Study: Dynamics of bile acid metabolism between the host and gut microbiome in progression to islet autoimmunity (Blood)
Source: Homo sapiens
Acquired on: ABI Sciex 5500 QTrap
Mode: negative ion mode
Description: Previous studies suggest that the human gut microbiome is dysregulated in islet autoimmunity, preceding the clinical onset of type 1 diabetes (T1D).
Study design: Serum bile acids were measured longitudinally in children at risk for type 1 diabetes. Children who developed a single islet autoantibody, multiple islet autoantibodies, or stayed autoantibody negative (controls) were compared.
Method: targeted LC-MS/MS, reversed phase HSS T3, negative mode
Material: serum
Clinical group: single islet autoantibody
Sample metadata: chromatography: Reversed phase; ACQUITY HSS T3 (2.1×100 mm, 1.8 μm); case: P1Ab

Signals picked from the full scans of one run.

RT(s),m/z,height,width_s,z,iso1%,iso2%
201,74.002,7.7e1,3,-,-,-
205,106.904,2.2e2,4,-,-,-
214,106.901,4.2e2,3,-,-,-
215,106.903,4.2e2,3,-,-,-
225,106.904,4.7e1,5,-,-,-
228,74.002,5.1e2,4,-,-,-
230,106.902,1.6e3,4,-,-,-
230,106.900,1.4e3,4,-,-,-
230,106.903,1.2e3,4,-,-,-
231,106.904,1.3e3,4,-,-,-
239,74.002,2.8e1,6,-,-,-
243,106.900,1.5e3,5,-,-,-
243,106.903,1.4e3,5,-,-,-
243,106.904,1.3e3,4,-,-,-
243,106.905,1.2e3,5,-,-,-
243,106.902,1.1e3,5,-,-,-
248,106.906,1.3e2,6,-,-,-
251,74.003,3.1e3,4,-,-,-
253,74.002,6.6e3,4,-,-,-
258,106.900,2.1e2,4,-,-,-
264,106.903,8.1e1,5,-,-,-
265,106.900,6.3e1,5,-,-,-
272,106.905,5.1e1,6,-,-,-
273,80.002,1.4e2,9,-,-,-
280,74.003,4.8e2,3,-,-,-
283,106.901,6.4e1,4,-,-,-
284,106.905,9.0e1,6,-,-,-
286,74.004,3.8e3,4,-,-,-
287,74.003,4.9e3,4,-,-,-
290,106.901,1.3e2,7,-,-,-
293,74.005,1.3e3,6,-,-,-
293,74.004,1.2e3,7,-,-,-
294,74.003,1.4e3,7,-,-,-
294,80.003,6.7e2,9,-,-,-
296,80.002,6.8e2,10,-,-,-
307,106.901,8.5e3,4,-,-,-
317,74.007,7.7e2,4,-,-,-
317,74.005,7.5e2,4,-,-,-
317,74.008,5.6e2,4,-,-,-
317,106.901,1.9e2,3,-,-,-
318,74.004,6.2e2,4,-,-,-
324,74.006,4.5e3,4,-,-,-
324,74.004,4.4e3,5,-,-,-
324,74.008,4.2e3,5,-,-,-
324,74.005,4.2e3,5,-,-,-
324,74.007,3.6e3,5,-,-,-
331,74.007,8.0e3,5,-,-,-
331,74.008,8.0e3,4,-,-,-
331,74.005,7.5e3,5,-,-,-
331,74.009,7.4e3,4,-,-,-
331,74.006,6.9e3,5,-,-,-
332,74.004,8.4e3,3,-,-,-
340,106.900,1.7e4,5,-,-,-
341,80.003,2.8e4,4,-,-,-
344,106.907,1.5e2,5,-,-,-
347,74.005,3.1e3,4,-,-,-
347,74.006,2.9e3,4,-,-,-
347,74.008,2.9e3,4,-,-,-
347,74.007,2.9e3,4,-,-,-
347,74.009,2.6e3,4,-,-,-
363,106.907,1.3e2,4,-,-,-
366,74.007,1.5e2,8,-,-,-
367,80.004,2.4e2,5,-,-,-
367,74.009,1.4e2,4,-,-,-
374,74.008,1.8e2,3,-,-,-
375,331.200,8.8e1,7,-,-,-
378,74.010,1.1e3,5,-,-,-
379,74.009,1.1e3,5,-,-,-
390,80.004,2.2e2,5,-,-,-
392,74.011,1.4e2,4,-,-,-
401,74.010,8.2e2,5,-,-,-
401,74.011,7.7e2,5,-,-,-
401,331.200,3.9e1,14,-,-,-
418,74.012,4.5e4,4,-,-,-
419,74.010,4.7e4,4,-,-,-
419,74.011,4.7e4,4,-,-,-
453,74.003,7.7e5,4,-,-,-
463,387.201,1.2e3,4,-,-,-
463,387.200,1.9e2,3,-,-,-
463,80.005,1.9e2,4,-,-,-
478,80.005,1.3e2,7,-,-,-
488,74.003,4.8e2,10,-,-,-
490,80.005,1.7e2,6,-,-,-
496,123.100,3.4e2,9,-,-,-
499,371.200,7.0e1,10,-,-,-
520,371.200,1.6e2,5,-,-,-
521,74.004,7.6e2,4,-,-,-
544,74.004,5.0e2,5,-,-,-
545,74.005,4.9e2,5,-,-,-
547,124.002,5.3e3,6,-,-,-
551,375.301,2.7e1,9,-,-,-
562,74.004,1.3e2,10,-,-,-
567,74.005,9.9e1,8,-,-,-
571,389.200,5.1e2,5,-,-,-
572,391.304,1.4e5,5,-,-,-
580,389.200,1.3e2,6,-,-,-
602,124.002,6.4e1,3,-,-,-
609,395.300,1.7e5,4,-,-,-
611,391.305,1.8e5,4,-,-,-
611,391.300,1.8e5,4,-,-,-
611,391.304,1.7e5,4,-,-,-
620,347.100,8.2e1,11,-,-,-
623,395.300,3.5e4,5,-,-,-
628,74.002,1.0e2,5,-,-,-
637,347.100,1.2e4,4,-,-,-
638,343.200,4.3e3,5,-,-,-
649,74.002,1.6e6,4,-,-,-
668,343.200,9.4e1,7,-,-,-
684,391.307,5.8e4,5,-,-,-
684,391.306,5.6e4,5,-,-,-
684,74.002,3.0e4,5,-,-,-
692,391.308,8.9e3,7,-,-,-
820,395.301,7.1e4,4,-,-,-
821,391.301,3.6e4,5,-,-,-
846,395.302,8.5e4,6,-,-,-
848,395.301,1.5e5,6,-,-,-
849,391.302,7.9e4,6,-,-,-
849,391.301,2.2e4,6,-,-,-
1036,379.300,2.1e5,4,-,-,-
1050,375.300,9.9e3,10,-,-,-
